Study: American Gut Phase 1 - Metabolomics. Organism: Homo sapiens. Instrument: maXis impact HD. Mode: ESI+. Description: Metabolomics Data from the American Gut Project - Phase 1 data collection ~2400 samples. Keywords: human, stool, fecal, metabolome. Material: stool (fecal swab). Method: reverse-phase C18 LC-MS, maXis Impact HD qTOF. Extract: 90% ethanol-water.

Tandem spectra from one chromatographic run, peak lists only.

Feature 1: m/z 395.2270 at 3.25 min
Faint (≤ 10 %)	210.1147, 102.0681, 395.2263, 155.0994, 134.0894, 243.1526, 232.1264, 199.1233, 265.1649, 393.2070, 107.0707, 175.0959, 131.0726, 217.0988, 384.2413, 168.1057, 135.0879, 257.1267, 287.1454, 159.0759, 111.0747
Moderate (10–30 %)	166.0889, 221.1383, 188.1031
Intense (> 30 %)	89.0597, 133.0854, 177.1118, 144.0772

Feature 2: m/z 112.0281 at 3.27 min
Faint (≤ 10 %)	90.0158, 75.0107, 103.0208, 75.0438, 86.9756, 85.0105, 76.0112
Moderate (10–30 %)	84.0158
Intense (> 30 %)	93.0203, 112.0289, 99.0200

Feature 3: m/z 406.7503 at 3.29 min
Faint (≤ 10 %)	87.0449, 134.0894, 164.1038, 111.0734, 90.0628, 107.0687, 168.1066, 178.1167, 265.1672, 175.0945, 243.1494, 283.1739, 327.2051, 131.0713, 135.0977, 309.1915
Moderate (10–30 %)	155.0986, 124.0810, 102.0676, 146.0937, 80.0554, 221.1386, 199.1264
Intense (> 30 %)	133.0855, 89.0597, 177.1120

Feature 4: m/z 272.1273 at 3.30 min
Faint (≤ 10 %)	131.0018, 99.0216, 115.0430, 167.0155, 239.1812, 84.0785, 106.0256, 242.2016, 211.1463, 217.1626, 225.0481, 121.0580, 132.0051, 112.1483, 166.9917, 81.0704, 203.1027, 103.0246, 121.0093, 121.1010, 193.1619, 191.1038
Moderate (10–30 %)	121.0334, 93.0199, 223.0464, 149.0102, 217.0978
Intense (> 30 %)	112.0286

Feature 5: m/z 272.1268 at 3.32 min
Faint (≤ 10 %)	226.1082, 167.0747, 239.9486, 116.9467, 87.0405, 119.0830, 189.1312, 175.0287, 99.0056, 244.0824, 99.0188, 142.0800, 253.1527, 272.1262, 199.0144, 108.0437, 186.9651, 225.1059, 230.1274, 112.9920, 132.0028, 223.0512, 213.0610, 136.9937, 130.9994
Moderate (10–30 %)	121.0321, 270.2787
Intense (> 30 %)	112.0289

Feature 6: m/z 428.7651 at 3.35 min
Faint (≤ 10 %)	90.0621, 243.1515, 190.1237, 159.0968, 134.0882, 178.1116, 219.1199, 111.0738, 371.2271, 175.0977, 177.0527, 331.1174, 163.0937, 301.1189, 274.0668, 304.0815, 158.1654
Moderate (10–30 %)	124.0804, 199.1246, 102.0677, 221.1401, 80.0544, 87.0453, 146.0930
Intense (> 30 %)	89.0603, 133.0852, 177.1111, 155.0983

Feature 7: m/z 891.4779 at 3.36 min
Faint (≤ 10 %)	81.0338, 145.0997, 888.5094, 834.4893, 887.5380, 213.1268, 833.4619, 177.0927, 173.0960, 83.0475, 677.8435, 207.1224, 227.1288, 179.1069, 271.1780, 886.5518, 729.4440, 799.7551, 221.1165, 103.0397, 228.1480, 289.1835, 169.0832, 842.1600, 577.3906, 125.0612, 153.0935
Intense (> 30 %)	891.4803

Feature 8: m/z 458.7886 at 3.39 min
Faint (≤ 10 %)	232.1294, 199.1238, 457.2310, 265.1666, 450.2743, 131.0713, 210.1119, 134.0884, 87.0460, 102.0672, 90.0622, 146.0961, 164.1077, 435.2232, 124.0765, 450.7767, 254.1454, 178.1166
Moderate (10–30 %)	221.1369, 188.1018, 144.0782, 166.0898, 155.1007, 175.0965, 243.1519
Intense (> 30 %)	89.0600, 133.0857, 177.1121

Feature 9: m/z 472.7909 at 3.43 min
Faint (≤ 10 %)	87.0427, 111.0707, 178.1165, 168.1053, 134.0892, 131.0697, 190.1201, 164.1058, 415.2464, 135.1032, 153.0808, 90.0623, 471.2404, 107.0683, 85.0249, 239.1535, 237.0770
Moderate (10–30 %)	155.0988, 102.0675, 221.1385, 199.1255, 80.0557, 124.0802, 146.0940, 243.1495
Intense (> 30 %)	133.0854, 89.0593, 177.1109

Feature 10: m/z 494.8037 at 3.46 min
Faint (≤ 10 %)	243.1507, 87.0451, 265.1616, 131.0695, 190.1195, 134.0879, 175.0961, 168.1057, 111.0731, 353.2177, 178.1160, 239.1530, 88.0476, 107.0704, 441.2657
Moderate (10–30 %)	155.0983, 221.1377, 199.1254, 80.0550, 146.0936, 124.0805, 102.0684
Intense (> 30 %)	133.0852, 89.0596, 177.1121

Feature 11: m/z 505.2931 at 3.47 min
Faint (≤ 10 %)	199.1245, 175.0963, 254.1467, 87.0450, 505.2925, 232.1301, 80.0545, 124.0818, 243.1523, 134.0904, 131.0697, 178.1156, 309.1969, 283.1824, 495.2979, 503.3104, 276.1573, 502.8143, 305.1586, 481.2565
Moderate (10–30 %)	221.1395, 188.1007, 166.0894, 144.0764, 210.1176
Intense (> 30 %)	89.0596, 133.0853, 177.1113

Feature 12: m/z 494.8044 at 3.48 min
Faint (≤ 10 %)	87.0449, 80.0542, 222.1411, 265.1613, 109.0572, 90.0630, 134.0887, 283.1758, 493.2482, 208.1349, 103.0412, 107.0689, 168.1054, 239.1514, 243.1593, 146.0935, 483.2822, 179.1125, 309.2040, 131.0656
Moderate (10–30 %)	155.0993, 199.1263, 124.0807, 221.1379, 102.0684
Intense (> 30 %)	89.0598, 133.0856, 177.1123

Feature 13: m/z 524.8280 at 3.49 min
Faint (≤ 10 %)	153.0852, 283.1792, 102.0678, 516.3071, 222.1419, 254.1375, 265.1618, 178.1155, 309.1889, 353.2158, 124.0803, 524.8231, 494.7619, 146.0987
Moderate (10–30 %)	166.0903, 232.1304, 210.1176, 243.1508, 188.1037, 199.1261, 144.0778, 155.0992, 87.0428
Intense (> 30 %)	133.0853, 89.0598, 523.2712, 177.1113, 221.1358

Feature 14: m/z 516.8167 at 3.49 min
Faint (≤ 10 %)	134.0873, 146.0923, 265.1643, 90.0642, 168.1080, 117.0892, 175.0948, 309.1911, 239.1458, 164.1062, 513.8025, 481.2582, 190.1246, 131.0692, 178.1141, 283.1695, 120.0764
Moderate (10–30 %)	221.1377, 199.1237, 155.0975, 124.0794, 102.0683, 80.0549, 243.1505, 87.0449
Intense (> 30 %)	133.0852, 89.0600, 177.1115

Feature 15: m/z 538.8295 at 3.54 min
Faint (≤ 10 %)	124.0810, 146.0937, 117.0900, 219.1220, 131.0701, 87.0430, 188.1054, 309.1902, 134.0893, 142.0932, 164.0993, 103.0708, 113.0622, 210.1201, 287.1823, 537.2885, 439.2492, 327.2076
Moderate (10–30 %)	155.0997, 221.1365, 199.1229, 102.0682, 80.0553, 243.1515, 265.1644
Intense (> 30 %)	89.0599, 133.0852, 177.1114

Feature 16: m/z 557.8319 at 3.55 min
Moderate (10–30 %)	254.1394, 221.1363, 276.1549, 87.0453, 134.0892, 210.1160, 555.3569, 298.1659, 229.1516, 239.1172, 551.3211, 550.8317, 193.0427, 193.1218, 556.2769, 555.8337, 173.0802
Intense (> 30 %)	133.0854, 89.0596, 549.8257, 557.8347, 177.1112, 549.3188, 232.1308, 546.8445, 547.3416, 166.0913, 188.1035

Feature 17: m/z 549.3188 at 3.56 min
Faint (≤ 10 %)	131.0677, 146.0977, 538.3374, 117.0937, 103.0405, 87.0434, 102.0662, 295.6950, 124.0796, 546.8403, 546.2964
Moderate (10–30 %)	188.1022, 155.0994, 232.1264, 144.0736, 199.1226, 166.0874, 243.1576, 221.1389, 547.3416, 254.1424, 134.0892
Intense (> 30 %)	89.0607, 133.0851, 177.1117, 210.1153

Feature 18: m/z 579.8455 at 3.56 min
Faint (≤ 10 %)	90.0637, 221.1394, 569.8557, 237.0707, 161.1225, 149.0204
Moderate (10–30 %)	177.1140, 166.0936, 188.1024, 578.2888, 577.3747, 568.8552, 144.0771, 265.1631, 210.1194, 569.3519, 276.1575, 193.0458, 577.8668, 254.1411, 243.1483, 437.2330
Intense (> 30 %)	133.0847, 89.0603, 571.3300, 579.8510, 571.8378, 232.1272

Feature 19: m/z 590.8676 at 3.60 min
Faint (≤ 10 %)	590.8668, 188.1039, 144.0773, 199.1192, 131.0690, 276.1553, 155.0959, 243.1501, 254.1412, 353.2183, 134.0861, 265.1654, 87.0456, 102.0685, 80.0545, 117.0899, 146.0938, 283.1744, 103.0401
Moderate (10–30 %)	589.3124, 221.1375, 232.1295, 210.1132, 295.6931, 166.0889
Intense (> 30 %)	89.0595, 133.0849, 177.1113

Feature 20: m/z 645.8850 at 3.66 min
Faint (≤ 10 %)	638.3768, 635.8943, 221.1314, 298.1610, 626.8724, 254.1466, 144.0795, 134.0875, 122.0628, 124.0792, 232.1301, 644.3246, 626.3820, 372.2298
Moderate (10–30 %)	637.8741, 637.3679, 177.1122, 643.4099, 644.0089, 634.8947, 635.3990, 643.9070, 166.0914, 188.1077, 210.1142
Intense (> 30 %)	645.8828, 89.0598, 133.0857

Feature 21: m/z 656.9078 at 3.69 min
Faint (≤ 10 %)	345.1444, 265.1654, 102.0665, 309.1866, 243.1527, 134.0926, 655.2972, 210.1172, 175.0953, 199.1280, 254.1406, 295.6952, 125.0589, 117.0896, 653.8837, 80.0542, 317.7018
Moderate (10–30 %)	221.1364, 232.1289, 166.0908, 276.1536, 188.1034, 656.9130, 131.0684
Intense (> 30 %)	133.0855, 89.0597, 177.1114, 655.3541

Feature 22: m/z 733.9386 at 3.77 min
Faint (≤ 10 %)	105.0703, 725.4242, 91.0590, 193.1221, 245.1685, 333.2118, 723.4623
Moderate (10–30 %)	177.1109, 644.0081, 722.9340, 166.0880, 725.9249, 535.7367, 155.0944, 159.0780, 221.1395, 726.4255, 147.0686, 419.2315, 315.1974, 144.0751, 723.9324
Intense (> 30 %)	733.9373, 89.0613, 731.4569, 133.0854, 731.9534, 732.3880

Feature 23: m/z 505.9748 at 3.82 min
Faint (≤ 10 %)	144.0750, 168.1045, 131.0694, 117.0961, 111.0753, 175.0996, 233.7843, 222.1434, 90.0608, 134.0865, 353.2325, 504.3014, 190.1249, 235.1107
Moderate (10–30 %)	102.0679, 80.0547, 221.1368, 199.1251, 164.1047, 188.1027, 166.0888, 87.0450
Intense (> 30 %)	89.0594, 133.0851, 177.1125, 155.1011, 124.0806, 146.0924

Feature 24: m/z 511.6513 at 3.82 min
Faint (≤ 10 %)	144.0787, 303.1784, 80.0544, 175.0970, 134.0888, 210.1146, 419.2208, 283.1752, 260.1569, 178.1149
Moderate (10–30 %)	221.1367, 146.0934, 479.2847, 87.0427, 497.2997, 102.0678, 131.0711, 216.1293, 155.0954, 197.1179, 124.0814, 166.0876, 199.1261, 188.1053
Intense (> 30 %)	89.0602, 215.1269, 133.0851, 177.1114

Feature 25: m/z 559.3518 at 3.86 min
Faint (≤ 10 %)	524.3120, 347.2068, 557.3079, 89.0586, 133.0853, 557.6376, 197.1140, 125.0950, 177.1118, 260.1534, 542.3250, 217.1353, 241.1472
Moderate (10–30 %)	541.3204, 523.3107, 259.1522, 216.1299, 559.3538, 303.1805
Intense (> 30 %)	215.1269

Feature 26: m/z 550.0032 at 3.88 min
Faint (≤ 10 %)	222.1439, 232.1258, 87.0453, 117.0906, 188.1024, 164.1058, 90.0632, 159.1025, 131.0673, 175.0897, 265.1541, 289.1543, 103.0401, 144.0718, 168.1040, 134.0895, 547.2836, 353.2212
Moderate (10–30 %)	102.0659, 146.0929, 199.1279, 243.1507
Intense (> 30 %)	89.0603, 133.0856, 177.1122, 155.0991, 124.0812, 221.1379

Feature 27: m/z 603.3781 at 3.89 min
Faint (≤ 10 %)	133.0849, 259.1508, 180.1017, 89.0600, 125.0969, 347.2051, 568.3373, 586.3544, 391.2286, 435.2595, 348.2078, 177.1107, 197.1192, 587.3500
Moderate (10–30 %)	603.3758, 216.1308, 585.3486, 567.3370, 303.1757
Intense (> 30 %)	215.1277

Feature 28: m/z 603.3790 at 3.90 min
Faint (≤ 10 %)	303.1788, 89.0599, 567.3383, 347.2036, 125.0949, 216.1319, 197.1160, 133.0843, 586.3546, 391.2333, 177.1112, 241.1483, 260.1546, 217.1304, 568.3480, 180.1013
Moderate (10–30 %)	585.3475, 259.1536, 603.3752
Intense (> 30 %)	215.1266

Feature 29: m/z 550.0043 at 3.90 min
Faint (≤ 10 %)	547.3124, 90.0634, 283.1690, 87.0454, 188.1081, 265.1636, 131.0744, 212.1364, 442.2511, 103.0402, 168.1084, 503.5827, 80.0538, 111.0749, 250.1349, 540.2760, 141.0722, 147.1031, 210.1182, 222.1343
Moderate (10–30 %)	155.0984, 221.1372, 124.0808, 146.0940, 102.0698
Intense (> 30 %)	133.0845, 89.0597, 177.1115

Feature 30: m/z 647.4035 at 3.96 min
Faint (≤ 10 %)	629.3732, 133.0856, 644.0071, 630.3770, 197.1153, 143.0669, 79.0551, 435.2649, 209.0662, 241.1425, 391.2371, 141.0918, 81.0349, 165.0674, 125.0930, 359.2241, 267.1076, 268.1047, 482.2846, 613.3685, 370.7446
Moderate (10–30 %)	259.1541, 647.4091, 611.3634, 216.1340, 303.1800, 89.0595
Intense (> 30 %)	215.1268

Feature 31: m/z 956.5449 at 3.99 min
Moderate (10–30 %)	151.0765, 141.0914, 79.0550, 954.5668, 193.1205, 135.0804, 183.1152, 125.0594, 119.0859, 229.1211, 279.1571, 169.0977, 251.1529, 159.0777, 201.1281, 219.1369, 257.1457, 101.0576, 481.2831, 944.0270, 173.0979, 383.2236, 171.1161, 185.0983, 89.0618, 133.0983
Intense (> 30 %)	956.5517, 81.0346

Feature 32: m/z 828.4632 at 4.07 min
Faint (≤ 10 %)	123.0803, 105.0717, 177.0826, 215.1259, 145.0993, 153.0860, 349.2141, 149.0962, 107.0845, 825.5100, 185.1054, 217.1342, 169.0851, 219.1318, 133.0829, 168.0964, 306.2003, 95.0512, 262.1566, 628.3829, 131.0830, 177.1213, 291.1654, 825.2950, 334.1490, 826.4943, 257.1526
Intense (> 30 %)	828.4686

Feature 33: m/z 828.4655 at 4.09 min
Faint (≤ 10 %)	291.1628, 143.0721, 169.0819, 317.1717, 756.6006, 263.1635, 129.0713, 157.0993, 209.1221, 123.0799, 161.0926, 202.1253, 238.1306, 234.7744, 207.1212, 825.4337, 187.1007, 133.1021, 142.0747, 248.1241
Moderate (10–30 %)	119.0855, 183.1178, 131.0857, 177.0898, 149.0955, 175.1095, 151.0739
Intense (> 30 %)	828.4685

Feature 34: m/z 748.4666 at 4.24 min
Moderate (10–30 %)	273.1637, 89.0566, 139.1110, 147.0783, 317.1919, 255.1584, 212.1357, 143.0867, 685.4122, 145.0721, 674.5735, 117.0674, 230.1455, 175.1095, 396.1057, 196.1149, 211.1332, 423.2564, 518.7075, 179.1015, 175.1254, 405.2328, 670.4377, 713.4319, 737.3867, 171.0842
Intense (> 30 %)	229.1436, 748.4680

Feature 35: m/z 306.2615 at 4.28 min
Faint (≤ 10 %)	184.1846, 304.1785, 248.0825, 202.1056, 89.0796, 210.0742, 149.0945, 245.2253, 118.0873, 206.9872, 264.0440, 104.0662, 175.0983, 259.9038, 81.0513, 206.1236, 271.2103, 97.0640, 247.1228, 249.1160, 260.1095, 236.0164, 247.8188, 162.1049, 243.1497
Moderate (10–30 %)	214.2170, 258.2432
Intense (> 30 %)	306.2627

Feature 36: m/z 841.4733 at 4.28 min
Moderate (10–30 %)	229.1460, 133.0828, 225.1158, 211.1377, 175.1140, 369.2267, 149.0946, 837.5233, 81.0322, 81.0692, 421.2664, 839.4570, 169.1007, 213.1051, 163.1091, 193.1206, 183.1060, 499.4139, 203.1091, 420.7407, 95.0855, 265.0778, 107.0448, 359.1953, 173.1341, 237.0411
Intense (> 30 %)	841.4854, 131.0890

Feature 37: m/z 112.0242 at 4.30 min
Faint (≤ 10 %)	75.0106, 90.0147, 82.9817, 81.0102, 90.0989, 100.9907, 103.0251, 97.0096
Intense (> 30 %)	93.0203, 99.0210, 84.0154

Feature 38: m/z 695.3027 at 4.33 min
Faint (≤ 10 %)	131.0026, 199.1459, 305.1871, 693.2705, 575.6843, 271.1703, 436.2693, 547.2161, 97.0661, 81.0307, 338.2072, 693.4507, 149.0844, 494.1724, 693.0332
Moderate (10–30 %)	449.2581, 246.9772, 395.2274, 530.2136, 431.2529, 605.2543, 512.2095, 414.2314
Intense (> 30 %)	603.2521, 529.2152, 511.1970, 413.2386, 604.2568

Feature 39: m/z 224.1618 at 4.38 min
Faint (≤ 10 %)	209.1497, 177.0634, 114.0215, 179.1097, 167.0245, 144.0865, 151.1399, 177.1238, 165.0573
Intense (> 30 %)	224.1595

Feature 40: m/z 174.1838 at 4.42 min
Faint (≤ 10 %)	168.9806, 98.8599, 139.0300, 153.9556, 132.9268, 130.0829, 149.9439
Moderate (10–30 %)	156.1748, 126.9688
Intense (> 30 %)	174.1841

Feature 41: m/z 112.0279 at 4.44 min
Faint (≤ 10 %)	75.0098, 102.0284, 90.0174, 103.0248, 106.0275, 86.9754, 90.9484, 108.0258, 80.0079, 81.0516, 90.1258, 98.9186
Moderate (10–30 %)	99.0206
Intense (> 30 %)	112.0280, 93.0206, 84.0160

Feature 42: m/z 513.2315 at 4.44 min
Faint (≤ 10 %)	95.0820, 393.1962, 334.0705, 120.0869, 402.3328, 124.0791, 189.1089, 323.2842, 511.2931, 143.0603, 183.0751, 499.2104, 75.0437, 99.0440, 327.2042, 368.2048, 277.1952, 507.2824, 156.0962, 318.1271, 461.2280, 191.1523, 313.1942
Moderate (10–30 %)	511.2562, 511.2225, 204.0832, 255.1558
Intense (> 30 %)	513.2277

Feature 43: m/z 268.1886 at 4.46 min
Moderate (10–30 %)	143.0851
Intense (> 30 %)	131.0001, 147.1151, 195.0186, 212.0658, 193.1216, 249.8366, 226.1872, 234.9265, 208.0830, 223.0583, 189.1246, 195.1265, 231.1297, 179.0695, 259.1220

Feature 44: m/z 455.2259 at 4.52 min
Faint (≤ 10 %)	117.0682, 137.0917, 315.1978, 393.2153, 166.0861, 338.0751, 177.0582, 185.1113, 265.9834
Moderate (10–30 %)	335.1818, 161.0967, 135.1116, 453.2421, 243.1507, 393.1782, 453.1624, 453.2060, 171.0902, 315.0376, 370.8809, 199.0809, 305.1512, 395.2043, 419.2545, 261.1858, 189.1335, 336.1853
Intense (> 30 %)	455.2275

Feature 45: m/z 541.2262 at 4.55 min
Faint (≤ 10 %)	162.0660, 276.0521, 534.2877, 168.0799, 199.1205, 538.2912, 247.0616, 156.0672, 165.8610, 483.2887, 344.8851, 454.7652
Moderate (10–30 %)	481.2079, 159.1192, 242.1221, 539.2045, 237.1481, 231.0386, 243.1654, 407.1897, 522.4097, 285.1467, 475.2699, 533.2557, 445.9920, 177.0928, 423.2327
Intense (> 30 %)	541.2213

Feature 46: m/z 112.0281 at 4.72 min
Faint (≤ 10 %)	90.0147, 97.0228, 106.0294, 75.0110, 85.0204, 103.0266, 94.0194, 102.0256
Intense (> 30 %)	112.0280, 93.0207, 99.0201, 84.0153

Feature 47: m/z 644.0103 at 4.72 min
Faint (≤ 10 %)	405.1885
Moderate (10–30 %)	642.3977, 169.1173, 135.0816, 623.3571, 86.0585, 133.0882, 164.9807, 173.1334, 213.1422, 345.8727, 81.0682, 223.0147, 598.6441, 160.1233, 327.2272, 547.3509, 175.1497, 640.3798, 89.0569, 471.1559, 599.2148, 191.1239, 168.0721, 479.5645, 609.0978, 441.7775
Intense (> 30 %)	644.0044

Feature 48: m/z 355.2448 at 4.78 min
Faint (≤ 10 %)	353.2334, 210.1156, 151.1518, 299.2082, 337.2594, 344.3427, 112.0262, 212.0564, 195.0975, 258.8134, 339.2650, 95.0896, 136.0437, 293.1812, 327.2095, 148.1198, 353.1897, 84.0825, 139.0789, 252.0994, 344.0263, 161.1326, 300.9931, 321.2409, 255.1406, 171.1356
Moderate (10–30 %)	121.1013
Intense (> 30 %)	355.2439

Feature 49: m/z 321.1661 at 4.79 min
Faint (≤ 10 %)	225.2073, 147.0435, 319.3108, 296.8547, 161.1296, 246.9891, 166.9817, 246.9587, 267.0002, 169.0170, 185.9485, 240.1663, 263.1582, 149.0879, 267.0224, 277.7684, 211.0024, 319.2240, 169.1145, 109.1000, 145.0999, 228.9727, 201.0999, 237.1395
Moderate (10–30 %)	261.1494, 93.0701, 262.1438
Intense (> 30 %)	321.1695

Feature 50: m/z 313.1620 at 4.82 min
Faint (≤ 10 %)	141.0889, 139.0214, 107.0840, 110.0708, 157.0778, 213.0788, 213.1031, 256.0717, 135.1199, 158.0656, 207.1823, 221.0570, 244.9481, 137.1293, 172.0826, 233.1571, 267.1254, 161.1336, 165.1310
Moderate (10–30 %)	156.9737, 195.1453, 311.1809
Intense (> 30 %)	313.1635

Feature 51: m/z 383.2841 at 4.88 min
Faint (≤ 10 %)	89.0600, 366.2565, 147.1142
Moderate (10–30 %)	172.1404, 365.2490
Intense (> 30 %)	171.1374
